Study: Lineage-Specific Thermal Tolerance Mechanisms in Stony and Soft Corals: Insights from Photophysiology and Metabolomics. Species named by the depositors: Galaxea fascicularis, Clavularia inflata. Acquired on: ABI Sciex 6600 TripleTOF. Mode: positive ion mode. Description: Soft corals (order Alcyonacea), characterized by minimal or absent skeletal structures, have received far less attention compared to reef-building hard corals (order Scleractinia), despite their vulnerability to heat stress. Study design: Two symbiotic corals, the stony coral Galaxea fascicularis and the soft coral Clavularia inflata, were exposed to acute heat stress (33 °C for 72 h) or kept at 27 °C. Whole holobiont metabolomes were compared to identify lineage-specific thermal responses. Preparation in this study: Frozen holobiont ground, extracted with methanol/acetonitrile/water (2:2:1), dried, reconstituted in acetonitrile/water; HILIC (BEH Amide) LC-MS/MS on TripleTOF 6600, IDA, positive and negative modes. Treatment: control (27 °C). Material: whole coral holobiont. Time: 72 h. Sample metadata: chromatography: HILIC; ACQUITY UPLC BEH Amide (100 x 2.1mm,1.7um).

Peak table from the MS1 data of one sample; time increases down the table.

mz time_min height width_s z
81.070 0.66 5.0e6 4 -
195.076 0.66 4.8e6 4 -
118.065 0.66 4.7e6 9 -
424.316 0.67 1.4e7 5 -
505.341 0.67 1.2e7 3 -
608.440 0.67 1.1e7 3 -
566.401 0.67 8.8e6 3 2
806.583 0.67 8.1e6 3 -
333.166 0.67 7.9e6 3 -
590.427 0.67 7.6e6 3 -
91.054 0.67 6.7e6 9 -
257.190 0.67 6.1e6 3 -
588.413 0.67 6.0e6 3 -
167.045 0.67 5.7e6 4 -
185.133 0.67 3.4e6 8 -
225.087 0.68 6.6e6 4 -
179.045 0.68 5.2e6 5 -
447.197 0.68 4.6e6 8 -
299.124 0.68 4.2e6 11 -
575.235 0.68 3.2e6 5 -
674.268 0.69 7.1e6 8 -
73.919 0.69 6.0e6 9 -
321.156 0.69 5.1e6 9 -
597.317 0.69 4.2e6 6 -
535.281 0.69 3.7e6 5 -
700.292 0.69 3.7e6 8 -
501.296 0.69 2.7e6 7 -
605.246 0.69 2.5e6 16 -
811.324 0.70 1.4e7 9 1
674.365 0.70 6.1e6 5 -
75.476 0.70 5.0e6 9 -
505.291 0.70 4.9e6 7 -
825.340 0.70 4.8e6 9 -
765.283 0.70 4.1e6 9 1
451.169 0.70 4.0e6 9 -
86.024 0.70 3.9e6 8 -
779.298 0.70 3.9e6 9 -
554.493 0.70 3.2e6 6 -
709.294 0.70 3.1e6 8 -
630.338 0.70 2.9e6 4 -
553.291 0.70 2.8e6 5 -
440.167 0.70 2.7e6 7 -
650.270 0.70 2.6e6 8 -
655.254 0.70 2.6e6 8 -
411.236 0.70 2.5e6 7 -
425.175 0.70 2.5e6 6 -
703.223 0.71 8.4e6 16 1
572.504 0.71 8.2e6 7 1
356.352 0.71 7.9e6 4 -
428.243 0.71 5.2e6 8 -
798.313 0.71 4.8e6 9 1
310.238 0.71 4.7e6 13 -
936.372 0.71 4.4e6 9 -
563.205 0.71 4.4e6 13 -
635.256 0.71 4.0e6 9 -
687.281 0.71 3.3e6 7 -
922.356 0.71 2.7e6 11 -
280.263 0.71 2.6e6 7 -
799.413 0.71 2.6e6 7 -
173.082 0.71 2.4e6 87 -
536.206 0.71 2.2e6 3 -
272.201 0.71 2.1e6 3 -
734.557 0.72 6.1e6 7 1
571.203 0.72 3.1e6 9 -
145.061 0.73 9.3e6 3 -
576.216 0.73 8.9e6 10 1
239.066 0.73 5.5e6 3 -
113.035 0.73 4.8e6 3 -
558.489 0.73 4.6e6 8 1
592.190 0.73 3.2e6 13 -
721.545 0.73 3.1e6 7 -
570.488 0.73 2.2e6 5 -
193.024 0.74 9.5e6 5 -
717.238 0.74 7.9e6 16 1
688.252 0.74 6.8e6 15 -
374.363 0.74 3.5e6 5 -
702.267 0.75 6.8e6 15 1
737.289 0.75 4.6e6 5 -
784.296 0.75 2.5e6 5 -
723.272 0.77 5.8e6 4 -
409.331 0.77 3.0e6 3 -
572.438 0.77 2.8e6 3 -
827.314 0.77 1.5e6 5 -
303.119 0.78 1.2e7 5 -
386.399 0.78 9.0e6 5 1
294.243 0.78 7.1e6 51 1
400.415 0.78 3.5e6 6 -
681.259 0.78 3.0e6 6 -
225.051 0.78 2.6e6 3 -
257.077 0.79 8.1e6 4 -
612.240 0.79 5.5e6 5 -
644.495 0.79 4.9e6 4 -
346.332 0.79 4.1e6 7 -
111.055 0.79 2.8e6 16 -
188.093 0.79 1.9e6 103 -
394.161 0.80 1.4e7 4 -
608.257 0.80 6.2e6 4 -
405.150 0.80 5.0e6 3 -
438.358 0.80 4.5e6 5 -
826.308 0.80 2.7e6 17 -
370.368 0.80 1.8e6 5 -
689.253 0.80 1.7e6 6 -
598.224 0.81 6.5e6 6 1
616.465 0.81 4.7e6 3 -
599.370 0.81 2.7e6 6 -
758.516 0.81 2.0e6 3 -
538.375 0.82 8.7e6 3 1
817.487 0.82 5.3e6 3 1
819.501 0.82 4.6e6 6 -
494.384 0.83 8.7e6 4 1
688.521 0.83 7.4e6 3 -
337.274 0.83 7.3e6 3 -
257.190 0.83 6.9e6 4 -
241.195 0.83 5.7e6 3 -
239.179 0.83 4.5e6 4 -
613.482 0.83 4.0e6 3 -
679.460 0.83 3.4e6 3 -
169.101 0.83 2.5e6 7 -
409.160 0.83 2.2e6 5 -
175.148 0.83 2.1e6 9 -
183.117 0.83 1.7e6 5 -
131.086 0.83 1.5e6 9 -
611.467 0.84 1.5e7 3 1
791.471 0.84 9.4e6 4 1
319.227 0.84 7.6e6 5 1
259.206 0.84 7.5e6 3 -
328.150 0.84 6.4e6 3 -
793.485 0.84 5.7e6 3 1
589.426 0.84 5.6e6 3 -
161.133 0.84 4.6e6 4 -
353.269 0.84 4.4e6 3 -
313.274 0.84 3.9e6 4 -
591.441 0.84 3.8e6 3 -
661.488 0.84 2.9e6 5 -
283.206 0.84 2.4e6 10 -
137.060 0.84 2.4e6 7 -
452.239 0.84 2.2e6 3 -
199.148 0.84 1.4e6 4 -
305.211 0.85 1.4e7 3 -
399.140 0.85 1.2e7 4 1
301.216 0.85 8.9e6 5 -
732.546 0.85 7.8e6 3 -
160.097 0.85 5.6e6 5 -
277.216 0.85 3.5e6 5 -
501.172 0.85 1.8e6 3 -
166.134 0.85 1.6e6 4 -
150.103 0.85 1.5e6 8 -
704.516 0.86 7.6e6 3 -
409.331 0.86 3.5e6 4 -
357.129 0.86 3.0e6 5 -
587.228 0.86 2.8e6 3 -
723.486 0.86 2.8e6 3 -
193.061 0.86 2.2e6 5 -
339.119 0.86 1.3e6 3 -
423.307 0.86 1.3e6 5 -
333.166 0.88 8.9e6 4 -
284.088 0.88 6.5e6 3 -
375.289 0.88 5.5e6 5 1
776.573 0.88 5.4e6 3 -
363.228 0.88 2.6e6 7 -
357.279 0.88 2.5e6 6 -
314.134 0.88 2.3e6 3 -
419.292 0.88 1.7e6 5 -
827.314 0.88 1.5e6 4 -
96.081 0.88 1.3e6 4 -
359.295 0.89 1.0e7 5 1
385.124 0.89 8.6e6 7 -
155.010 0.89 7.9e6 7 -
362.327 0.89 5.7e6 8 -
469.194 0.89 4.6e6 7 -
307.227 0.89 3.1e6 5 -
254.129 0.89 3.1e6 13 -
331.300 0.89 3.1e6 4 -
268.300 0.89 2.9e6 5 -
349.310 0.89 2.8e6 4 -
279.232 0.89 2.6e6 5 -
417.297 0.89 2.6e6 3 -
427.259 0.89 2.2e6 4 -
631.436 0.89 2.0e6 5 -
409.295 0.89 2.0e6 3 -
256.264 0.89 1.6e6 5 -
355.263 0.89 1.3e6 5 -
393.300 0.90 8.3e6 6 1
98.984 0.90 7.4e6 7 -
422.303 0.90 6.3e6 5 -
397.295 0.90 5.8e6 4 -
615.405 0.90 3.2e6 4 -
444.161 0.90 2.6e6 3 -
597.393 0.90 2.3e6 5 -
330.170 0.90 2.1e6 3 -
373.274 0.90 1.5e6 10 -
440.166 0.90 1.4e6 9 -
298.103 0.91 1.5e7 5 1
363.289 0.91 6.7e6 7 1
340.114 0.91 5.2e6 3 -
748.542 0.91 4.4e6 5 1
273.108 0.91 4.3e6 5 -
322.103 0.91 3.5e6 3 -
605.421 0.91 2.4e6 8 -
818.504 0.91 2.4e6 3 -
728.474 0.91 1.7e6 3 -
195.138 0.91 1.7e6 3 -
347.258 0.92 7.0e6 6 1
249.185 0.92 5.4e6 5 -
225.087 0.92 4.4e6 5 -
588.412 0.92 4.1e6 3 -
179.045 0.92 4.1e6 5 -
820.599 0.92 3.4e6 3 -
329.248 0.92 2.9e6 7 -
165.030 0.92 2.8e6 6 -
614.256 0.92 2.1e6 3 -
496.265 0.92 2.1e6 7 -
231.174 0.92 1.9e6 5 -
295.190 0.92 1.9e6 3 -
151.050 0.92 1.8e6 3 -
266.114 0.92 1.6e6 5 -
316.103 0.92 1.6e6 3 -
291.196 0.92 1.5e6 4 -
163.112 0.92 1.4e6 5 -
400.136 0.92 1.2e6 3 -
946.551 0.92 1.1e6 6 -
189.087 0.93 5.3e6 5 -
293.211 0.93 4.7e6 6 1
179.143 0.93 2.8e6 8 -
181.122 0.93 2.5e6 10 -
423.326 0.93 2.1e6 3 -
405.261 0.93 1.9e6 3 -
379.284 0.93 1.8e6 6 -
259.129 0.93 1.1e6 3 -
109.076 0.94 8.2e6 76 -
321.279 0.94 4.1e6 6 1
303.268 0.94 3.6e6 7 -
411.190 0.94 2.8e6 7 -
174.987 0.94 2.1e6 9 -
176.985 0.94 1.8e6 9 -
293.284 0.94 1.7e6 4 -
465.242 0.94 1.6e6 5 -
372.177 0.94 1.3e6 6 -
151.087 0.94 1.2e6 10 -
331.263 0.95 1.3e7 6 1
792.568 0.95 3.3e6 4 1
251.201 0.95 2.4e6 7 -
600.241 0.95 1.4e6 4 -
336.262 0.95 1.4e6 4 -
275.200 0.95 1.3e6 4 -
109.101 0.95 1.2e6 7 -
542.198 0.95 1.1e6 7 -
369.264 0.96 6.4e6 5 -
456.198 0.96 2.3e6 4 -
864.625 0.96 1.9e6 3 -
371.109 0.96 1.9e6 9 -
473.177 0.96 1.8e6 6 -
431.186 0.96 1.8e6 3 -
596.414 0.96 1.6e6 8 -
956.556 0.96 1.3e6 4 -
434.322 0.97 1.0e7 5 2
97.040 0.97 3.9e6 6 -
574.432 0.97 3.8e6 11 1
171.076 0.97 2.8e6 8 -
640.440 0.97 2.3e6 3 -
306.097 0.97 1.7e6 3 -
618.458 0.97 1.6e6 3 -
204.100 0.97 1.6e6 5 -
784.295 0.97 1.4e6 6 -
243.098 0.97 1.4e6 5 -
311.237 0.97 1.3e6 7 -
281.013 0.98 1.5e7 6 1
850.610 0.98 1.4e7 5 1
429.203 0.98 5.9e6 5 -
429.373 0.98 5.8e6 4 1
219.098 0.98 5.3e6 7 -
237.064 0.98 5.3e6 7 -
464.239 0.98 4.6e6 8 -
284.088 0.98 4.5e6 5 -
403.284 0.98 4.4e6 7 -
425.809 0.98 3.9e6 5 2
261.108 0.98 3.9e6 5 -
257.124 0.98 3.7e6 6 -
428.365 0.98 3.0e6 5 -
626.424 0.98 1.9e6 3 -
582.364 0.98 1.6e6 6 -
361.051 0.98 1.3e6 3 -
168.066 1.00 1.6e7 5 1
612.409 1.00 1.5e7 4 1
126.055 1.00 1.4e7 5 -
355.248 1.00 1.1e7 4 1
321.243 1.00 7.6e6 14 1
344.145 1.00 6.1e6 7 -
100.076 1.00 4.9e6 7 -
353.269 1.00 4.8e6 7 -
561.417 1.00 2.3e6 4 -
205.123 1.00 1.8e6 4 -
604.442 1.00 1.8e6 3 -
628.383 1.00 1.5e6 3 -
292.129 1.00 1.3e6 6 -
304.122 1.00 1.2e6 9 -
363.048 1.00 1.1e6 3 -
590.427 1.01 1.3e7 4 1
452.239 1.01 6.5e6 5 -
417.202 1.01 3.3e6 5 -
235.092 1.01 3.0e6 7 -
108.045 1.01 2.4e6 5 -
239.061 1.01 1.9e6 5 -
836.594 1.01 1.8e6 4 -
498.172 1.01 1.7e6 11 -
210.076 1.01 1.5e6 5 -
371.258 1.01 1.2e6 3 -
337.237 1.01 1.1e6 4 -
598.395 1.02 1.6e6 5 -
438.358 1.03 8.7e6 3 1
339.253 1.03 6.3e6 8 1
137.071 1.03 6.2e6 23 -
338.135 1.03 4.5e6 7 -
245.113 1.03 2.6e6 7 -
227.103 1.03 2.0e6 8 -
417.297 1.03 1.5e6 3 -
406.353 1.03 1.1e6 3 -
135.092 1.03 1.1e6 5 -
456.335 1.04 1.1e7 6 2
79.021 1.04 3.5e6 5 -
569.385 1.04 3.2e6 11 -
560.416 1.04 1.9e6 10 -
374.390 1.04 1.2e6 5 -
577.220 1.04 1.1e6 12 -
894.636 1.05 8.6e6 5 1
289.103 1.05 6.3e6 7 -
447.822 1.05 3.1e6 6 -
408.152 1.05 1.7e6 5 -
546.400 1.06 1.3e7 11 1
397.295 1.06 3.6e6 5 -
304.263 1.06 2.2e6 5 -
528.183 1.06 2.0e6 12 -
618.582 1.06 1.5e6 12 -
474.198 1.06 1.3e6 26 -
703.270 1.06 1.2e6 7 -
413.119 1.06 1.2e6 6 -
637.236 1.06 1.1e6 7 -
356.352 1.07 1.1e7 6 1
317.211 1.07 1.0e7 11 1
568.383 1.07 5.0e6 9 -
449.327 1.07 2.1e6 4 -
592.191 1.07 1.3e6 17 -
359.371 1.08 9.4e6 8 1
549.249 1.08 3.2e6 16 1
113.071 1.08 2.9e6 97 -
453.150 1.08 2.5e6 5 -
485.356 1.08 2.1e6 4 2
125.107 1.08 1.4e6 31 -
712.277 1.08 1.4e6 7 -
794.651 1.08 1.3e6 17 -
355.114 1.08 1.3e6 7 -
283.206 1.08 1.3e6 9 -
163.087 1.08 1.2e6 34 -
159.092 1.08 1.2e6 24 -
351.217 1.09 1.3e7 5 1
333.206 1.09 9.8e6 5 1
315.196 1.09 8.6e6 6 1
253.145 1.09 3.7e6 21 -
139.087 1.09 3.3e6 8 -
780.635 1.09 3.2e6 16 1
112.087 1.09 2.9e6 78 -
373.199 1.09 2.8e6 5 -
178.109 1.09 1.7e6 29 -
456.388 1.09 1.6e6 14 -
296.124 1.09 1.3e6 4 -
289.214 1.09 1.1e6 5 -
604.567 1.11 7.4e6 13 -
305.211 1.11 5.0e6 6 -
469.835 1.11 4.7e6 5 2
938.662 1.11 3.9e6 6 1
435.324 1.11 3.1e6 12 -
497.224 1.11 2.1e6 7 -
249.185 1.11 1.8e6 5 -
269.226 1.11 1.7e6 13 -
303.268 1.11 1.7e6 7 -
134.081 1.11 1.6e6 5 -
321.279 1.11 1.5e6 5 -
219.138 1.11 1.5e6 4 -
332.267 1.11 1.4e6 4 -
438.224 1.11 1.3e6 3 -
394.136 1.11 1.3e6 5 -
348.262 1.11 1.2e6 5 -
572.504 1.11 1.1e6 7 -
482.395 1.12 7.4e6 14 -
195.123 1.12 3.2e6 6 -
784.631 1.12 3.0e6 11 -
389.267 1.12 2.8e6 8 -
471.340 1.12 2.8e6 5 -
806.615 1.12 2.1e6 9 1
402.394 1.12 2.1e6 5 -
566.345 1.12 1.5e6 3 -
450.187 1.12 1.5e6 14 -
515.319 1.12 1.3e6 6 -
314.277 1.12 1.3e6 9 -
175.087 1.12 1.2e6 11 -
261.221 1.12 1.2e6 4 -
591.554 1.12 1.1e6 5 -
421.308 1.13 7.1e6 7 1
752.603 1.13 6.0e6 15 1
586.556 1.13 4.7e6 14 1
